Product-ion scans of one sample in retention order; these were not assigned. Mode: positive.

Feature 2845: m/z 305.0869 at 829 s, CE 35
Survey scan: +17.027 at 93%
# MZ  relative abundance
287.0663  1.00
143.0414  0.38
268.8891  0.28
296.3211  0.24
259.0750  0.21
250.7941  0.21
125.1128  0.11
276.9384  0.11
169.1174  0.07
288.0834  0.06
151.1221  0.05
263.0067  0.05
272.0833  0.04
242.0972  0.04
290.1611  0.04
259.7875  0.04
144.9893  0.04
165.9912  0.04
165.1386  0.04
193.2424  0.04
147.1357  0.04
279.1232  0.04
116.0106  0.03
250.0957  0.03
282.2190  0.03
228.7394  0.03
267.0300  0.03
280.7220  0.03

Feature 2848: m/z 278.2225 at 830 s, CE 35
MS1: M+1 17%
# MZ  relative abundance
261.2240  1.00
207.1234  0.34
190.2331  0.03
260.2671  0.02

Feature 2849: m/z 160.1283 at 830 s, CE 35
# MZ  relative abundance
142.0488  1.00
119.0926  0.85
150.9397  0.54
132.1390  0.40
84.0520  0.32
139.0995  0.30
118.0828  0.25
112.1086  0.19
116.0995  0.13
137.1053  0.09
148.0424  0.08
123.1434  0.07
151.9209  0.07
101.0993  0.07
145.1144  0.06
115.0944  0.06
97.9305  0.05
109.0379  0.05
108.1354  0.05
117.0611  0.03
99.0816  0.03
89.9649  0.03

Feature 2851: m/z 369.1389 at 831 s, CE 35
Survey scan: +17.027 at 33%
# MZ  relative abundance
351.3862  1.00
308.9171  0.91
328.2939  0.79
327.2490  0.75
240.2131  0.71
350.6599  0.44
352.4227  0.35
333.2977  0.34
311.2059  0.33
296.2218  0.33
310.3805  0.32
284.1725  0.31
217.1568  0.30
303.7189  0.29
349.9289  0.28
249.2247  0.27
323.9685  0.26
173.1594  0.25
229.0848  0.25
174.0058  0.25
252.1125  0.20
331.3633  0.19
248.1512  0.19
254.2574  0.19
359.9406  0.19
361.9420  0.16
346.0061  0.15
206.1526  0.15

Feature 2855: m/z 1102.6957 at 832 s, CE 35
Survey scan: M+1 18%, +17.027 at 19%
# MZ  relative abundance
666.2280  1.00
665.2703  0.74
1084.5057  0.40
648.3015  0.26
647.2675  0.24
1044.3339  0.24
485.3900  0.16
486.4123  0.13
892.4528  0.12
746.2039  0.09
971.4048  0.09
608.2485  0.08
487.3908  0.07
893.4180  0.07
339.2532  0.05
607.4535  0.05
515.1239  0.05
713.3158  0.05
504.2794  0.05
1074.5858  0.04
536.1412  0.04
891.5032  0.04
620.2194  0.03
340.3369  0.03
372.3830  0.03
392.3025  0.03
874.5933  0.02
875.3514  0.02

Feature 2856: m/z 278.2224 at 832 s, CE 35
# MZ  relative abundance
261.2079  1.00
207.2164  0.33
260.2040  0.05
190.2307  0.03

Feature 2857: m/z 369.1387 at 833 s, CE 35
# MZ  relative abundance
327.9799  1.00
351.1548  0.97
333.1611  0.97
294.2343  0.96
359.7822  0.88
327.1877  0.67
295.1754  0.54
240.2556  0.51
352.3135  0.51
291.0069  0.48
207.1032  0.43
205.1248  0.39
278.8079  0.36
293.0872  0.33
308.1487  0.33
339.7992  0.29
331.7089  0.27
282.3112  0.24
300.1941  0.24
173.1472  0.22
230.0843  0.20
325.2301  0.20
323.3138  0.18
333.7797  0.17
271.0276  0.16
245.1362  0.14
188.1254  0.12
179.1340  0.11

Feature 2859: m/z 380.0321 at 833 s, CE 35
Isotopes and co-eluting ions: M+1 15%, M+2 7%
# MZ  relative abundance
311.9724  1.00

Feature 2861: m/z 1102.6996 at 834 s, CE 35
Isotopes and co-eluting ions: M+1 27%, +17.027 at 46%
# MZ  relative abundance
666.2782  1.00
665.2111  0.62
1084.5620  0.36
648.3595  0.21
485.3947  0.19
486.3834  0.18
1044.4519  0.18
647.1353  0.12
893.0181  0.12
608.3668  0.09
607.3240  0.08
339.3367  0.07
835.2633  0.06
504.2428  0.05
834.1023  0.05
989.7166  0.04
1043.6450  0.04
633.2739  0.04
536.7307  0.04
971.4985  0.04
391.3039  0.04
487.2935  0.04
599.2400  0.04
357.2554  0.03
372.2369  0.03
730.6346  0.03
860.0068  0.03
731.4730  0.03

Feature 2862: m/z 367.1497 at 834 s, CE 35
# MZ  relative abundance
205.1873  1.00
247.1794  0.60
349.1326  0.51
229.1544  0.40
188.1552  0.36
331.1959  0.25
350.0830  0.25
321.0956  0.22
313.3082  0.11
271.0536  0.11
314.3357  0.08
230.1610  0.07
300.6896  0.06
276.1375  0.06
296.2000  0.06
358.0802  0.06
215.0477  0.05
217.1433  0.04
202.0926  0.04
293.2601  0.04
342.8431  0.03
332.2356  0.03
352.3490  0.03
128.9720  0.03
254.1469  0.03
277.3009  0.02
323.3012  0.02

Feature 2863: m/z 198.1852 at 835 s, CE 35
# MZ  relative abundance
97.0667  1.00
121.0952  0.56
69.0908  0.55
180.0894  0.35
114.1251  0.33
125.1461  0.22
86.1061  0.22
85.0307  0.12
180.9710  0.11
135.1358  0.11
110.0953  0.09
189.1674  0.08
71.0723  0.08
105.1063  0.05
82.0168  0.04
99.0154  0.04
189.8270  0.03
170.2187  0.03
118.9933  0.03
176.0585  0.03
151.9679  0.03
187.1862  0.03
120.1514  0.03

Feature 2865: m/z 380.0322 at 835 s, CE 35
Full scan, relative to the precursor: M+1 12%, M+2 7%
# MZ  relative abundance
311.9651  1.00

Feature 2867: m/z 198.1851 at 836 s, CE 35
# MZ  relative abundance
97.0291  1.00
83.1065  0.82
107.1428  0.64
121.1380  0.56
81.0845  0.46
180.1069  0.42
95.1265  0.42
163.2068  0.14
170.1736  0.09
123.1087  0.08
181.2286  0.07
156.9697  0.04
81.9695  0.03

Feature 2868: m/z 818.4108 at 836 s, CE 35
# MZ  relative abundance
786.5786  1.00
680.0522  0.60
736.3561  0.51
777.7787  0.35
778.5048  0.21
666.1554  0.20
736.9714  0.18
801.1110  0.17
722.5986  0.12
744.4142  0.10
472.2901  0.09
571.3010  0.06
642.3049  0.05
808.2764  0.05
764.0519  0.05
687.8516  0.05
455.2259  0.04
554.2850  0.04
415.1788  0.03
795.9410  0.03
688.4986  0.03
713.6425  0.03
681.2398  0.03
699.0135  0.03
727.4669  0.03
308.3034  0.02
787.6764  0.02
673.8989  0.02

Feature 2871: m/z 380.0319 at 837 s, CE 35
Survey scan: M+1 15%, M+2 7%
# MZ  relative abundance
311.9570  1.00

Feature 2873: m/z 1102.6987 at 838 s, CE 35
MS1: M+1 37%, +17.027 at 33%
# MZ  relative abundance
666.3201  1.00
665.2166  0.73
1084.4818  0.52
1044.3635  0.32
648.3606  0.31
647.3094  0.23
486.2591  0.18
892.3444  0.13
893.4587  0.12
485.3400  0.12
487.3634  0.07
607.2355  0.07
989.5083  0.06
633.4390  0.05
1074.3373  0.05
608.3096  0.05
505.1211  0.05
746.2844  0.04
515.2383  0.04
971.5172  0.04
619.3707  0.04
876.0629  0.03
970.7191  0.03
456.2506  0.03
339.3514  0.03
391.2646  0.03
356.8572  0.03
598.4194  0.02

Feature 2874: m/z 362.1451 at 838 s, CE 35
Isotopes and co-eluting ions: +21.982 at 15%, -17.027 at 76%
# MZ  relative abundance
249.0060  1.00
291.0396  0.67
231.0815  0.29
308.8903  0.27
273.1188  0.17
344.9663  0.16
183.0021  0.13
200.0131  0.12
180.1026  0.11
203.1062  0.08
137.0364  0.06
223.0804  0.05
165.0775  0.05
227.1591  0.02
245.1941  0.02
344.1154  0.02
263.0642  0.02
287.1326  0.02
179.0934  0.02
215.0902  0.02

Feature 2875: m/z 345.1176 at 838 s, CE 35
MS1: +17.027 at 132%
# MZ  relative abundance
249.1168  1.00
291.1675  0.81
336.0539  0.62
308.9673  0.61
327.2097  0.61
230.9366  0.27
247.9046  0.23
328.1743  0.21
284.3422  0.20
183.1254  0.20
257.8212  0.19
256.2574  0.18
273.2441  0.16
299.0145  0.15
277.1640  0.14
185.0695  0.12
182.1503  0.12
326.2172  0.11
161.1433  0.09
227.2163  0.09
287.1096  0.08
218.9306  0.08
300.2165  0.07
283.0428  0.06
285.1216  0.06
147.1413  0.06
317.0652  0.06
243.1317  0.05

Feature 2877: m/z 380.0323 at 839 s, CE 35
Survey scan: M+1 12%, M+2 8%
# MZ  relative abundance
311.9587  1.00

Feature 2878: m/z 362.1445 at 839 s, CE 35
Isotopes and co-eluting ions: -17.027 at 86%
# MZ  relative abundance
249.0394  1.00
291.1060  0.75
231.0450  0.27
309.0734  0.26
200.0397  0.17
273.1568  0.17
345.0439  0.14
180.1048  0.13
182.9696  0.12
202.9989  0.08
137.0412  0.08
344.3094  0.07
165.0648  0.06
245.1814  0.05
223.0874  0.05

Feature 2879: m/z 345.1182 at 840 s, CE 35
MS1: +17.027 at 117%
# MZ  relative abundance
291.1660  1.00
249.0891  0.88
308.8451  0.80
231.1122  0.34
277.0178  0.29
327.2574  0.26
273.0224  0.21
161.0210  0.15
256.1591  0.15
183.1585  0.14
217.1192  0.14
301.3085  0.14
299.2443  0.11
312.7560  0.10
335.7490  0.08
271.1920  0.07
182.0027  0.07
328.3658  0.06
324.3164  0.06
317.0763  0.06
204.0853  0.05
230.1103  0.05
266.2652  0.05
331.8633  0.04
223.0178  0.04
288.1891  0.04
295.2607  0.04
286.9879  0.04

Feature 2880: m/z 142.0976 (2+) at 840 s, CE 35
# MZ  relative abundance
98.0523  1.00
121.7208  0.92
130.3504  0.34
124.0953  0.30
100.1935  0.17
114.0988  0.16
96.1315  0.12
125.2096  0.12
110.0161  0.11
83.3087  0.08
97.1071  0.08
59.9466  0.07
101.1912  0.06
58.1170  0.05
132.9127  0.04
121.0114  0.04
72.2603  0.03
157.2220  0.03
109.0975  0.03

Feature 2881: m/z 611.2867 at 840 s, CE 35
# MZ  relative abundance
450.2488  1.00
399.3246  0.83
449.2380  0.66
398.2665  0.60
579.2785  0.42
397.2201  0.33
195.0687  0.18
448.2336  0.18
438.2645  0.14
367.3465  0.12
370.2147  0.10
369.1834  0.09
366.2770  0.08
196.0587  0.08
437.1711  0.07
578.6119  0.07
594.1552  0.06
593.2109  0.06
368.2030  0.06
237.2565  0.05
365.3367  0.05
436.2422  0.05
197.1532  0.03
174.1091  0.03
562.3935  0.03
338.2324  0.02
561.3009  0.02
582.1141  0.02

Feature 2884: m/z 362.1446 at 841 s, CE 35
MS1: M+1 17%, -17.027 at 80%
# MZ  relative abundance
249.0409  1.00
291.0453  0.69
309.0488  0.30
231.0385  0.27
273.1689  0.20
344.8398  0.19
200.0191  0.13
183.0575  0.12
180.0977  0.10
137.1552  0.09
203.0842  0.07
165.0829  0.06
245.0326  0.06
223.0690  0.04
308.3622  0.03
344.1251  0.03
145.0193  0.02
119.1426  0.02

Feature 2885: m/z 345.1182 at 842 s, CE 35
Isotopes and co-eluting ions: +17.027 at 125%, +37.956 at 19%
# MZ  relative abundance
249.0996  1.00
291.0620  0.95
308.9094  0.75
327.1834  0.57
335.9578  0.53
277.0536  0.43
231.0370  0.36
328.1202  0.30
332.9019  0.19
336.6803  0.19
273.0660  0.18
301.0648  0.17
321.9335  0.13
183.1344  0.12
318.7087  0.12
226.8947  0.10
265.9637  0.10
256.0909  0.08
161.2110  0.08
216.9647  0.08
324.2802  0.06
302.0525  0.06
251.1378  0.06
216.1198  0.06
223.2671  0.05
280.3487  0.05
157.1693  0.05
296.0271  0.05

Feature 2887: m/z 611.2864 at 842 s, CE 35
# MZ  relative abundance
450.2223  1.00
399.3316  0.81
398.2341  0.69
449.2432  0.61
579.2898  0.45
397.2077  0.31
448.3314  0.16
438.1569  0.13
195.0331  0.12
366.1496  0.12
367.2473  0.11
196.1775  0.09
370.1667  0.09
437.1697  0.09
369.1431  0.08
365.1658  0.06
368.1388  0.05
593.2853  0.05
236.1294  0.05
237.2073  0.05
435.1873  0.04
436.2065  0.04
594.2168  0.04
224.1330  0.03
562.3397  0.03
197.1148  0.03
238.2789  0.02
577.9456  0.02

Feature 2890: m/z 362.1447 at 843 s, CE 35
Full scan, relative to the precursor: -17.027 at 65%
# MZ  relative abundance
249.0939  1.00
291.0453  0.66
308.9367  0.29
230.9934  0.25
273.0551  0.19
344.9520  0.18
200.1580  0.14
183.0269  0.12
180.0261  0.11
223.1609  0.07
137.1697  0.07
165.1049  0.06
202.9864  0.06
344.1076  0.03
244.9718  0.03
220.8907  0.02
145.0431  0.02

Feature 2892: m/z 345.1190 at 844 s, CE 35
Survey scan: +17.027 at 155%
# MZ  relative abundance
327.3083  1.00
309.0632  0.62
291.1439  0.62
249.0156  0.53
277.1953  0.38
300.6910  0.37
336.0070  0.34
336.9695  0.26
299.1465  0.18
254.8607  0.18
324.7083  0.14
275.2204  0.13
297.2146  0.12
165.2127  0.12
323.0294  0.12
272.7663  0.11
264.9559  0.10
213.1964  0.10
287.1039  0.09
229.1609  0.09
313.2318  0.09
230.9523  0.07
259.8680  0.07
262.9411  0.06
281.0538  0.06
223.1953  0.06
143.1323  0.06
321.2395  0.06

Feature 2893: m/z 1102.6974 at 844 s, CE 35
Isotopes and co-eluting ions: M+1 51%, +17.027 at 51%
# MZ  relative abundance
666.2843  1.00
665.3306  0.70
1084.5333  0.49
648.2631  0.28
1044.3945  0.26
647.2806  0.16
486.2582  0.13
485.2634  0.13
893.3171  0.13
892.1586  0.10
339.3091  0.09
487.0996  0.07
989.4834  0.07
608.4298  0.07
599.3298  0.06
971.5367  0.06
504.2610  0.05
607.2422  0.05
835.4674  0.05
632.2223  0.04
340.1640  0.04
391.2751  0.04
505.2767  0.04
746.2800  0.03
779.2809  0.03
537.5428  0.03
860.5105  0.03
620.6102  0.03

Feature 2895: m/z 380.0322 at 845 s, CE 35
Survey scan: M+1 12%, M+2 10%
# MZ  relative abundance
311.9233  1.00

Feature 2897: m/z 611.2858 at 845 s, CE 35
# MZ  relative abundance
399.3298  1.00
450.2521  1.00
449.2512  0.81
398.2473  0.67
579.2437  0.51
397.2132  0.42
448.1552  0.17
438.1714  0.14
367.3539  0.13
195.0627  0.12
369.4072  0.11
437.1721  0.11
196.1689  0.11
366.2611  0.10
436.1605  0.09
593.2753  0.09
370.1802  0.08
368.2269  0.07
236.1883  0.07
237.2014  0.06
594.1331  0.05
365.3008  0.05
197.0628  0.04
174.1452  0.04
415.3279  0.04
578.2591  0.04
562.2063  0.03
337.3131  0.03

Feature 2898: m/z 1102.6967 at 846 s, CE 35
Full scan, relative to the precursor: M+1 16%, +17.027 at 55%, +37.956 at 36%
# MZ  relative abundance
666.3162  1.00
665.2327  0.66
1084.5410  0.48
1044.3784  0.32
648.3528  0.27
647.3525  0.21
486.2510  0.16
893.3463  0.15
892.2429  0.14
485.3063  0.10
989.4117  0.08
339.2361  0.08
608.3621  0.07
745.5060  0.06
971.5143  0.06
633.4883  0.05
1074.4569  0.05
392.2541  0.04
607.2566  0.04
515.3257  0.04
875.6017  0.04
504.2517  0.04
874.6257  0.03
536.2198  0.03
391.3776  0.03
599.3347  0.03
357.2619  0.03
632.6903  0.03

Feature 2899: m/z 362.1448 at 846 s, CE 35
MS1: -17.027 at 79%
# MZ  relative abundance
249.0294  1.00
291.0792  0.86
308.8157  0.46
200.0854  0.30
273.1255  0.28
231.0434  0.27
344.9319  0.20
183.0169  0.20
353.1143  0.16
245.1520  0.12
344.2711  0.12
221.0961  0.10
180.0236  0.08
223.1558  0.08
334.1392  0.07
346.8485  0.07
144.9804  0.06
318.0569  0.06
226.7463  0.05
288.7838  0.05
219.2603  0.04
353.8366  0.04
326.0428  0.04
304.1095  0.04
264.2223  0.04
185.1484  0.04
140.0166  0.03
330.1376  0.03

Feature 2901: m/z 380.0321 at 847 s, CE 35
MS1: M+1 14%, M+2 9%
# MZ  relative abundance
311.9709  1.00

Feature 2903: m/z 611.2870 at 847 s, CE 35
# MZ  relative abundance
450.1772  1.00
399.2469  0.78
449.1883  0.67
398.2249  0.60
579.3519  0.42
397.2310  0.41
448.2634  0.17
367.3887  0.14
236.1637  0.11
194.9885  0.10
369.1921  0.09
438.3219  0.08
437.3060  0.08
196.1548  0.08
370.3110  0.07
366.4110  0.06
436.2606  0.06
368.3494  0.06
365.2848  0.06
197.1882  0.05
562.3785  0.04
593.2350  0.04
237.1929  0.04
174.1287  0.03
594.2159  0.03
435.4964  0.03
335.3604  0.03
238.2790  0.02

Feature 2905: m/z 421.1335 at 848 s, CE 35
# MZ  relative abundance
289.0498  1.00
127.1565  0.71
403.0854  0.62
274.2324  0.20
408.7662  0.16
403.9641  0.15
377.0521  0.13
273.1659  0.11
359.9407  0.10
296.0032  0.08
414.3956  0.07
373.9398  0.07
390.7109  0.07
329.2382  0.07
409.9518  0.06
302.1671  0.06
365.4140  0.06
385.4403  0.06
369.9854  0.06
411.7376  0.05
357.1897  0.05
375.3355  0.05
262.8535  0.05
323.2701  0.05
308.1752  0.05
346.0208  0.04
363.8247  0.04
289.6823  0.04

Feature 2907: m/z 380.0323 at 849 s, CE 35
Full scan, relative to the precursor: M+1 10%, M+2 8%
# MZ  relative abundance
311.9623  1.00

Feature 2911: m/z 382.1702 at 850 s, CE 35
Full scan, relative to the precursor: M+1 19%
# MZ  relative abundance
220.0862  1.00
313.9375  0.53
202.1311  0.04

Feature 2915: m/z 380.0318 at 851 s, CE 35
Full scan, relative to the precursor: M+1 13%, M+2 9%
# MZ  relative abundance
311.9647  1.00

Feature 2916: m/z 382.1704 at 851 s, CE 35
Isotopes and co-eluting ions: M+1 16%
# MZ  relative abundance
220.1581  1.00
313.8801  0.39
202.1832  0.04

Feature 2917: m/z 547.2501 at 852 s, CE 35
# MZ  relative abundance
381.8718  1.00
220.0889  0.56
533.6193  0.05
529.2591  0.05
293.2663  0.04
535.6323  0.04
367.4167  0.03
404.6726  0.03
202.2247  0.03
534.9277  0.02
498.8581  0.02

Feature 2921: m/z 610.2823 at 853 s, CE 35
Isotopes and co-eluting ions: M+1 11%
# MZ  relative abundance
398.2909  1.00
449.2015  0.90
448.2551  0.56
397.2285  0.43
578.3021  0.32
437.1557  0.12
366.2856  0.12
195.0740  0.10
368.3034  0.09
369.2599  0.08
365.3632  0.07
196.1646  0.05
236.1525  0.05
592.3097  0.05
436.1030  0.05
577.2321  0.05
593.2657  0.03
337.1998  0.03
174.0240  0.03
237.2374  0.03
435.1459  0.03
561.2225  0.03
434.2939  0.02
349.2692  0.02
338.1055  0.02

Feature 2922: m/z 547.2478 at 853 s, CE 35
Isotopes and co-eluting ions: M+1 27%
# MZ  relative abundance
381.9771  1.00
220.1239  0.72
533.3824  0.06
529.3472  0.04
535.0424  0.03
165.9711  0.03
404.7624  0.03
472.2141  0.03
497.9637  0.03
202.0808  0.03
367.2598  0.03
530.2168  0.02

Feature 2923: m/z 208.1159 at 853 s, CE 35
# MZ  relative abundance
166.9919  1.00
146.0217  0.52
138.1776  0.49
190.0992  0.49
152.1619  0.42
185.0053  0.35
162.1524  0.29
187.0551  0.18
88.9868  0.16
180.0961  0.14
191.1703  0.13
133.1644  0.12
199.1018  0.07
116.0123  0.06
164.0283  0.06
177.9380  0.05
192.8209  0.05
163.2006  0.04
165.0784  0.04
186.2290  0.04
172.1690  0.04
86.1133  0.03
111.9929  0.02
176.1741  0.02

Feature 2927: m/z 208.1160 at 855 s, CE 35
# MZ  relative abundance
121.0954  1.00
167.0660  0.63
190.1138  0.37
152.1043  0.35
162.1895  0.18
138.1688  0.18
151.0759  0.14
146.1536  0.14
144.8983  0.09
149.1825  0.08
185.1969  0.05
191.1710  0.04
193.1131  0.04
150.0927  0.04
175.9964  0.03
104.0748  0.03
109.9994  0.02

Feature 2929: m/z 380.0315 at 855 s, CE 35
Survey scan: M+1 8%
# MZ  relative abundance
311.9736  1.00

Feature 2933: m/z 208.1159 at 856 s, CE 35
# MZ  relative abundance
167.0880  1.00
152.0949  0.47
138.0375  0.42
184.9653  0.39
149.1532  0.25
190.1214  0.25
151.0472  0.25
193.2261  0.15
180.1712  0.11
146.0064  0.09
145.1525  0.07
153.1095  0.07
195.8739  0.06
179.1558  0.05
98.0638  0.05
162.0346  0.04
171.8181  0.04
187.1212  0.04
125.0664  0.04
191.0956  0.03
199.1741  0.03
154.0657  0.02
176.0894  0.02
142.0737  0.02

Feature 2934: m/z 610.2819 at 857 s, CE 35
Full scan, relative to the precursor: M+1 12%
# MZ  relative abundance
398.2004  1.00
449.2067  0.91
448.1971  0.48
397.2134  0.44
578.3896  0.33
195.1025  0.17
366.2750  0.14
437.2361  0.09
369.2013  0.09
236.1509  0.08
365.1908  0.08
436.1953  0.07
196.1137  0.07
237.0766  0.05
593.2826  0.05
368.2697  0.05
224.1817  0.04
435.3969  0.03
174.1323  0.03
577.4002  0.02
592.2153  0.02
349.1425  0.02
337.2554  0.02
561.2389  0.02
175.1698  0.02
348.1575  0.02

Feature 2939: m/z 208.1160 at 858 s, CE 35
# MZ  relative abundance
167.0934  1.00
190.2247  0.51
146.1322  0.33
151.1570  0.33
138.0108  0.25
185.0695  0.25
149.0756  0.22
166.1668  0.16
148.1728  0.15
180.0810  0.12
191.2155  0.11
133.1468  0.10
162.1384  0.09
89.1239  0.09
90.0922  0.08
175.8634  0.07
163.1843  0.05
164.0869  0.04
70.0284  0.04
135.9197  0.03
119.1600  0.03
178.1564  0.03
193.1698  0.02
184.2371  0.02
130.1687  0.02

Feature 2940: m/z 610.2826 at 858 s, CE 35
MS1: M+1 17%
# MZ  relative abundance
398.2678  1.00
449.3054  1.00
448.2365  0.55
397.2280  0.49
578.2032  0.41
437.2212  0.15
195.1061  0.15
366.2026  0.13
436.2482  0.09
369.2579  0.08
196.1369  0.08
368.1526  0.08
365.2548  0.08
236.1783  0.07
237.2263  0.06
577.1757  0.05
593.2971  0.05
592.2205  0.04
435.4181  0.03
367.3123  0.02
337.3153  0.02
414.3845  0.02
192.2101  0.02
381.3065  0.02

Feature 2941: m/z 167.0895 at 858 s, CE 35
# MZ  relative abundance
121.1371  1.00
120.2356  0.16
150.1405  0.05

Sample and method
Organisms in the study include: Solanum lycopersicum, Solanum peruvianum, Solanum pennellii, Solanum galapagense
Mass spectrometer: LTQ-FT (Thermo Fisher Scientific)
Run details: cultivar: LA3858; organism: Solanum peruvianum; tissue: fruit
Data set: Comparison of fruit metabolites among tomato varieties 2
